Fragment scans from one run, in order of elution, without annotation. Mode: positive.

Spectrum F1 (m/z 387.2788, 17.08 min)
Major (over 20%) at m/z 203.1785.
Moderate (5 to 20%) at m/z 91.0520 95.0864 109.1012 119.0963 121.0975 123.1189 147.1165 149.0987 161.1338 204.1866 217.1612.

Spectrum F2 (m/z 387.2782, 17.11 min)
Major (over 20%) at m/z 203.1792.
Moderate (5 to 20%) at m/z 95.0878 109.1007 123.1123 147.1162 149.0951 204.1837.
Minor (up to 5%) at m/z 73.9312 81.0705 93.0778 105.0671 107.0837 109.0616 119.0845 121.1374 121.1627 133.0953 159.1216 161.1386 175.1484 201.1701 233.1517 387.2788.

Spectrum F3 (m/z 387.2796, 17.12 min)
Major (over 20%) at m/z 203.1798.
Moderate (5 to 20%) at m/z 95.0882 105.0705 147.1187 149.0980 204.1842.
Minor (up to 5%) at m/z 109.1021 113.0457 119.0861 121.1045 123.1153 133.0994 135.1152 159.1158 385.2967.

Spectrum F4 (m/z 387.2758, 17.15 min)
Major (over 20%) at m/z 203.1800.
Moderate (5 to 20%) at m/z 95.0848 107.0878 109.0998 147.1163 149.0965 204.1857.
Minor (up to 5%) at m/z 81.0725 93.0715 134.1083 135.1151 149.1360.

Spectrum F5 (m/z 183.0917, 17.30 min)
Major (over 20%) at m/z 109.1018 137.0958.
Moderate (5 to 20%) at m/z 67.0568 79.0508 81.0683 94.0765 110.1030 119.0861.
Minor (up to 5%) at m/z 138.0992.

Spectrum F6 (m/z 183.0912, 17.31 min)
Major (over 20%) at m/z 67.0538 109.1021 137.0963.
Moderate (5 to 20%) at m/z 81.0693 110.1059.
Minor (up to 5%) at m/z 65.0425 91.0566 93.0672 95.0846 109.0644 119.0846 122.0744 123.0891 138.1033.

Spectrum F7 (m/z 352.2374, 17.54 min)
Major (over 20%) at m/z 93.0700.
Moderate (5 to 20%) at m/z 77.0419 81.0710 91.0532 94.0736 95.0877 107.0850 109.0742 135.1157 149.1000 170.1329.

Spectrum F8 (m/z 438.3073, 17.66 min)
Major (over 20%) at m/z 203.1794 235.1725 253.1823.
Moderate (5 to 20%) at m/z 93.0822 119.0885 123.1151 135.1189 147.1187 169.1210 177.1266 189.1606 193.1562 195.1491 236.1793 254.1834.
Minor (up to 5%) at m/z 81.0656 135.0767.

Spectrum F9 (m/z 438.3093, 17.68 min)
Major (over 20%) at m/z 235.1738 253.1818.
Moderate (5 to 20%) at m/z 93.0681 177.1317 193.1568 195.1401 203.1821 254.1877.
Minor (up to 5%) at m/z 95.0838 109.1046 119.0911 133.1137 135.1186 149.1360 151.0816 191.1707 217.1583 236.1743 249.1621.

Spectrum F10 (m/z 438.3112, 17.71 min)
Major (over 20%) at m/z 235.1709 253.1823.
Moderate (5 to 20%) at m/z 93.0737 177.1256 193.1606 195.1378 203.1805 254.1911.
Minor (up to 5%) at m/z 95.0595 99.0779 119.0932 149.0974 175.1413 178.2003 193.2251 196.1444 204.1817 236.1791 249.9868 255.1917.

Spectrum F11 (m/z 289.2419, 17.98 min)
Major (over 20%) at m/z 69.0712 81.0699 93.0697 95.0853 107.0856 109.1007 121.1016 135.1174.
Moderate (5 to 20%) at m/z 67.0571 69.0310 79.0546 83.0885 85.0660 91.0581 96.0889 97.0662 97.1023 105.0699 110.1039 119.0865 122.1070 123.1160 124.1202 133.1038 139.1133 145.1031 147.1131 149.1320 151.1140 151.1497 163.1466 189.1620 191.1378 191.1803.
Minor (up to 5%) at m/z 82.0719 108.0886.

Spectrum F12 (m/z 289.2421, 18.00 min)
Major (over 20%) at m/z 69.0704 81.0701 93.0710 95.0864 107.0868 109.1020 121.1018 123.1187 135.1185.
Moderate (5 to 20%) at m/z 67.0548 79.0550 83.0841 91.0546 96.0900 97.0679 97.1013 105.0700 111.0822 119.0874 125.0984 133.1024 139.1121 145.0980 149.1318 151.1110 159.1151 191.1754.
Minor (up to 5%) at m/z 84.0883 94.0722 108.0901 111.1155 124.1241 137.1304 147.1158 175.1494 201.1604.

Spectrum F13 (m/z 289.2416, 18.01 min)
Major (over 20%) at m/z 81.0695 93.0714 95.0865 107.0861 109.1015 121.1014 123.1178 135.1166.
Moderate (5 to 20%) at m/z 67.0555 69.0700 79.0537 82.0752 83.0856 91.0542 95.0488 96.0896 97.0668 97.1073 105.0684 108.0902 109.0643 119.0858 122.1047 133.1060 136.1230 139.1103 145.1033 147.1190 149.1352 151.1106 159.1206 163.1441 173.1320 201.1648.
Minor (up to 5%) at m/z 111.1137 131.0877.

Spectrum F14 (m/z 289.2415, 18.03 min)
Major (over 20%) at m/z 69.0706 81.0709 93.0719 95.0863 107.0854 109.1014 121.1045 123.1170 135.1188.
Moderate (5 to 20%) at m/z 67.0535 79.0530 83.0836 91.0565 96.0884 97.0677 97.1019 105.0695 108.0903 111.1247 119.0842 122.1075 125.1014 133.1017 136.1245 137.1341 139.1123 140.1232 145.1049 147.1174 149.1371 151.1137 159.1129 161.1318 163.1491 187.1476 201.1689.

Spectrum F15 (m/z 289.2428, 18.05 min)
Major (over 20%) at m/z 69.0690 81.0700 93.0707 95.0854 107.0856 109.1013 121.1015 135.1189.
Moderate (5 to 20%) at m/z 67.0549 79.0548 82.0721 83.0849 94.0730 97.1006 105.0721 110.1056 111.1186 119.0855 122.1045 123.0814 123.1166 125.0987 133.1022 139.1093 145.0959 147.1192 149.1326 151.1171 159.1210 163.1478.
Minor (up to 5%) at m/z 96.0898 108.0911 153.0942 175.1489 179.1529 214.1218.

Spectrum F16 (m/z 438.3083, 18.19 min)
Major (over 20%) at m/z 93.0712 235.1693 253.1819 254.1863.
Moderate (5 to 20%) at m/z 71.0481 95.0471 105.0667 135.1168 149.1096 151.1161 177.1268 193.1537 195.1369 217.1569 236.1703.

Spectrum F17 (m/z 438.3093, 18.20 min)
Major (over 20%) at m/z 235.1683 253.1804.
Moderate (5 to 20%) at m/z 93.0706 95.0499 151.1094 177.1255 193.1655 195.1428 236.1685 254.1854.
Minor (up to 5%) at m/z 96.0518 107.0876 109.0955 133.1009 193.1245 194.1597 255.2019.

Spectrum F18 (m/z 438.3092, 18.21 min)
Major (over 20%) at m/z 235.1725 253.1817.
Moderate (5 to 20%) at m/z 69.0696 93.0688 95.0507 133.1027 151.1134 177.1343 193.1650 195.1368 217.1536 254.1826.
Minor (up to 5%) at m/z 85.0606 94.0754 96.0486 125.0600 151.0714 152.1173 236.1763 255.1870 313.1999.

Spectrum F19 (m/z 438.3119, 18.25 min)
Major (over 20%) at m/z 93.0705 235.1688 253.1798.
Moderate (5 to 20%) at m/z 95.0526 109.0944 177.1294 193.1593 195.1351 236.1714 254.1905.
Minor (up to 5%) at m/z 77.0444 107.0847 151.1134 152.1191 156.0790 175.1499 183.1055 203.1768 217.1786.

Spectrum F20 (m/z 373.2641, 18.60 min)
Major (over 20%) at m/z 177.1637 203.1425 355.2681.
Moderate (5 to 20%) at m/z 81.0686 93.0722 95.0848 121.1029 151.1159 161.1062 178.1637 179.1095 204.1557 259.1762 260.1812 273.1772 290.1837 292.2271 356.2871.

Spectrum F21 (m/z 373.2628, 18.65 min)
Major (over 20%) at m/z 177.1653 203.1423 355.2643 356.2730.
Moderate (5 to 20%) at m/z 95.0871 107.0832 109.1021 121.1020 179.1062 259.1703 357.3018.
Minor (up to 5%) at m/z 81.0694 93.0779 96.0860 178.1681 180.1166 204.1489 205.1599 260.1671 302.2052 357.2643.

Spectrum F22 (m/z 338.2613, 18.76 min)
Major (over 20%) at m/z 93.0709.
Moderate (5 to 20%) at m/z 91.0539 94.0753 95.0473 107.0873 109.0660 109.1031 123.1136 135.1242.
Minor (up to 5%) at m/z 77.0448 95.0853 105.0691 121.0803.

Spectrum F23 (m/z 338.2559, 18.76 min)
Major (over 20%) at m/z 93.0699.
Moderate (5 to 20%) at m/z 81.0718 91.0573 94.0730 95.0490 95.0871 109.0638 135.1163.
Minor (up to 5%) at m/z 67.0533 77.0366 79.0566 96.1037 107.0854.

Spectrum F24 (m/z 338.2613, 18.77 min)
Major (over 20%) at m/z 93.0704.
Moderate (5 to 20%) at m/z 77.0383 81.0701 91.0541 94.0734 95.0527 107.0852 109.0650 109.1028 123.1153 135.1155 189.0341.
Minor (up to 5%) at m/z 79.0552.

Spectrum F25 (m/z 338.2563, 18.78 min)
Major (over 20%) at m/z 93.0707 135.1163.
Moderate (5 to 20%) at m/z 81.0680 91.0553 94.0739 95.0490 107.0853 109.0644 109.1037 133.1172.
Minor (up to 5%) at m/z 95.0857 123.1148.

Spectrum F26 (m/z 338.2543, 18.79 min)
Major (over 20%) at m/z 93.0703.
Moderate (5 to 20%) at m/z 81.0689 91.0558 94.0785 95.0500 107.0856 109.0999 123.1164 135.1170.
Minor (up to 5%) at m/z 95.0891 108.0889 151.1141 264.2833.

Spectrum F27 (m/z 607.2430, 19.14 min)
Major (over 20%) at m/z 547.2492 579.2709.

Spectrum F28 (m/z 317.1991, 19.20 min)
Major (over 20%) at m/z 109.0643 109.1012.
Moderate (5 to 20%) at m/z 67.0537 95.0485 107.0859 123.1169 133.1008 149.0972 151.1120.
Minor (up to 5%) at m/z 93.0338 110.1062 121.0681 121.1020 150.0976.

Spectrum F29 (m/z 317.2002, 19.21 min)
Major (over 20%) at m/z 109.0653 109.1017 149.0974.
Moderate (5 to 20%) at m/z 67.0522 81.0715 95.0497 105.0720 107.0872 110.1065 121.0993 123.1181 133.1015 150.1018 151.1178.
Minor (up to 5%) at m/z 123.1658 135.1188 152.1192.

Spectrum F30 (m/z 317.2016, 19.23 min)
Major (over 20%) at m/z 109.0664 109.1027 149.0970.
Moderate (5 to 20%) at m/z 67.0561 79.0531 93.0699 95.0480 107.0844 110.1082 123.1175 131.0896 133.1001 151.1116.
Minor (up to 5%) at m/z 95.0839.

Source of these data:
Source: Eremophila dempsteri
MS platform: micrOTOF-Q II
Study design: Leaf extracts of 291 species and subspecies of the plant tribe Myoporeae, mainly Eremophila, were profiled by untargeted LC-MS/MS to build a molecular network of chemical diversity. Samples are grouped by phylogenetic clade, leaf traits, pollination, distribution and traditional use. Pooled QC samples are included.
Sample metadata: setting: eremean; phylogenetic clade: h; material: leaf extract
Data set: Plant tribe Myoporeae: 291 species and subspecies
